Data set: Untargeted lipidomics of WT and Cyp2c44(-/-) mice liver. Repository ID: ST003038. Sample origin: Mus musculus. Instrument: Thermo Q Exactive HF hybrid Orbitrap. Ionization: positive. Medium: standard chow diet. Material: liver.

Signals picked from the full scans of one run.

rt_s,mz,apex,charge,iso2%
539,1229.0610,9.0e6,1,43
539,593.5135,7.1e6,1,-
539,615.4966,1.7e6,-,-
539,817.6800,1.3e6,-,-
539,844.6076,1.2e6,-,-
539,202.9132,1.2e6,-,-
539,1573.2584,1.1e6,1,-
539,641.5127,1.0e6,-,-
539,429.3721,8.8e5,-,-
540,730.5750,6.1e6,1,15
540,830.6069,5.5e6,1,-
540,538.5187,5.0e6,1,-
540,734.6066,3.9e6,1,-
540,676.5296,3.8e6,1,-
540,1150.9949,2.3e6,1,-
540,747.6388,1.8e6,-,-
540,1206.7926,1.6e6,1,-
540,1177.0123,1.3e6,1,-
540,852.6465,1.3e6,1,-
540,818.5933,1.2e6,-,-
540,300.9953,1.0e6,-,-
540,766.5744,9.8e5,-,-
540,1561.1887,9.6e5,-,-
540,1505.1988,3.6e6,1,-
540,1492.1280,1.9e6,1,-
540,1287.0242,1.2e6,-,-
540,1557.2281,1.1e6,-,-
541,720.5555,7.4e6,1,11
541,1531.2134,2.8e6,1,45
541,1501.9406,2.7e6,1,41
541,448.3497,2.2e6,-,-
541,1484.9169,2.1e6,1,33
541,670.5787,2.1e6,-,-
541,720.7245,1.4e6,1,-
541,1563.2150,1.3e6,1,-
541,760.7051,1.3e6,-,-
541,784.6298,1.2e6,-,-
541,916.6801,1.1e6,-,-
541,573.4517,1.1e6,-,-
542,644.5982,5.9e6,1,-
542,618.5828,5.8e6,1,-
542,648.5570,4.6e6,1,-
542,758.2242,4.1e6,1,61
542,876.6855,2.7e6,1,-
542,1180.8716,2.5e6,1,36
542,968.7544,1.8e6,-,-
542,790.6592,1.8e6,1,-
542,832.6231,1.4e6,1,-
542,1518.1465,1.3e6,-,-
542,1265.8416,1.3e6,1,-
542,1552.1604,1.1e6,-,-
542,738.7345,9.0e5,-,-
542,548.5391,7.7e6,1,-
542,644.5622,6.6e6,1,-
542,555.4772,6.2e6,1,8
542,1046.7872,4.2e6,1,25
542,764.6418,2.9e6,1,-
542,976.7604,2.6e6,1,-
542,537.4662,2.4e6,1,-
542,574.5552,1.8e6,-,-
542,257.2263,1.6e6,-,-
542,669.5463,1.4e6,-,-
542,858.6824,1.1e6,-,-
542,764.7489,9.9e5,1,-
542,966.7389,9.5e5,1,-
542,1000.7592,8.7e5,1,-
543,605.5844,9.6e6,1,-
543,756.6356,6.5e6,1,-
543,926.7464,4.4e6,1,-
543,734.7399,3.5e6,1,-
543,950.7447,2.7e6,1,-
543,900.7322,2.3e6,1,-
543,618.5467,2.3e6,1,-
543,1062.7832,1.9e6,1,28
543,584.5604,1.3e6,-,-
543,1131.2960,1.3e6,1,62
543,1256.9019,1.1e6,1,-
543,1149.7971,1.1e6,-,-
543,1130.2942,1.1e6,-,-
543,942.7371,1.1e6,-,-
543,1002.7704,1.0e6,1,-
543,859.6865,1.0e6,-,-
543,461.3621,1.0e6,-,-
543,299.2580,9.2e5,-,-
543,433.3306,9.0e5,-,-
543,1166.8235,9.0e5,-,-
544,650.5729,9.1e6,1,10
544,696.5782,6.7e6,1,17
544,798.5990,5.4e6,1,-
544,746.6070,5.3e6,1,-
544,722.5942,2.9e6,1,-
544,764.5238,2.8e6,-,-
544,944.7560,2.7e6,1,-
544,946.7711,2.3e6,-,-
544,782.6519,2.0e6,1,-
544,794.6453,1.8e6,1,-
544,736.6120,1.7e6,1,-
544,986.7668,1.4e6,1,-
544,918.7409,1.2e6,1,-
544,912.7280,9.2e5,1,-
545,798.6404,4.8e6,-,-
545,892.6784,4.3e6,1,-
545,584.5032,3.0e6,1,-
545,808.6675,2.8e6,1,-
545,834.6798,2.5e6,1,-
545,568.4803,1.7e6,-,-
545,1209.9069,1.6e6,1,-
545,549.4654,1.6e6,1,-
545,1482.9978,1.2e6,1,-
545,994.7713,8.7e5,-,-
545,672.5925,1.2e6,-,-
545,417.3362,1.1e6,-,-
546,834.6013,3.5e6,1,-
546,710.5947,3.5e6,1,-
546,694.7081,2.6e6,1,-
546,848.6179,2.3e6,-,-
546,1043.7802,1.8e6,1,38
546,645.6541,1.7e6,-,-
546,738.5905,1.4e6,-,-
546,969.7580,1.3e6,-,-
547,664.6972,9.0e6,1,14
547,744.6278,5.5e6,1,-
547,568.5660,5.2e6,1,-
547,646.5782,4.7e6,-,-
547,802.6616,4.5e6,1,-
547,1203.0262,4.4e6,1,44
547,632.5993,4.0e6,1,-
547,972.7358,3.5e6,1,-
547,920.7573,3.3e6,1,-
547,960.7626,2.5e6,1,-
547,1208.9042,2.0e6,-,-
547,724.6100,2.0e6,1,-
547,970.7700,1.7e6,1,-
547,627.5360,1.6e6,-,-
547,765.5267,1.5e6,1,-
547,809.6250,1.5e6,-,-
547,369.3512,1.4e6,-,-
547,947.7760,1.2e6,1,-
547,647.6701,1.1e6,-,-
547,796.6679,9.5e5,-,-
547,914.7472,9.2e5,-,-
548,645.5459,9.3e6,1,-
548,930.7775,9.1e6,1,20
548,868.6775,6.9e6,1,-
548,952.7599,5.7e6,1,-
548,269.2262,5.3e6,1,-
548,567.4769,3.9e6,-,-
548,1283.1097,3.7e6,-,-
548,202.2162,3.7e6,-,-
548,718.6109,3.6e6,1,-
548,361.2736,2.9e6,-,-
548,978.7752,2.8e6,1,-
548,878.7448,2.5e6,1,-
548,738.6248,2.3e6,1,-
548,958.7497,2.3e6,1,-
548,770.6466,2.2e6,1,-
548,792.7822,2.1e6,1,-
548,620.5619,1.9e6,-,-
548,700.5901,1.9e6,1,-
548,910.7512,1.9e6,-,-
548,283.2056,1.8e6,-,-
548,694.6000,1.7e6,-,-
548,984.7558,1.6e6,-,-
548,607.5861,1.5e6,-,-
548,287.2366,1.4e6,-,-
548,692.5806,1.3e6,-,-
548,1260.9055,1.1e6,-,-
548,932.7375,1.0e6,-,-
548,555.4416,1.0e6,-,-
548,752.6409,9.7e5,-,-
548,888.7293,9.6e5,-,-
548,378.2118,9.4e5,-,-
548,909.7403,8.8e5,-,-
549,580.5666,7.7e6,1,-
549,928.7615,6.5e6,1,-
549,732.5901,5.2e6,1,-
549,756.5913,4.7e6,1,-
549,1259.1063,4.1e6,1,37
549,301.2162,3.5e6,-,-
549,1179.0246,3.3e6,1,-
549,946.7195,3.0e6,-,-
549,1258.0948,2.9e6,-,-
549,876.7302,2.4e6,1,-
549,1159.0016,2.2e6,1,-
549,902.7015,1.7e6,1,-
549,629.5523,1.1e6,-,-
549,850.7144,1.0e6,-,-
549,1233.0924,8.1e6,1,40
549,1207.0778,8.0e6,1,42
549,902.7462,6.9e6,-,-
549,595.5297,4.8e6,-,-
549,1153.0104,3.6e6,1,-
549,621.5448,3.1e6,1,-
549,602.5155,3.0e6,-,-
549,876.6850,2.4e6,-,-
549,839.7008,1.8e6,-,-
549,1240.0864,1.3e6,-,-
550,203.4171,7.9e6,2,-
550,203.4233,7.1e6,2,-
550,819.6957,5.1e6,1,-
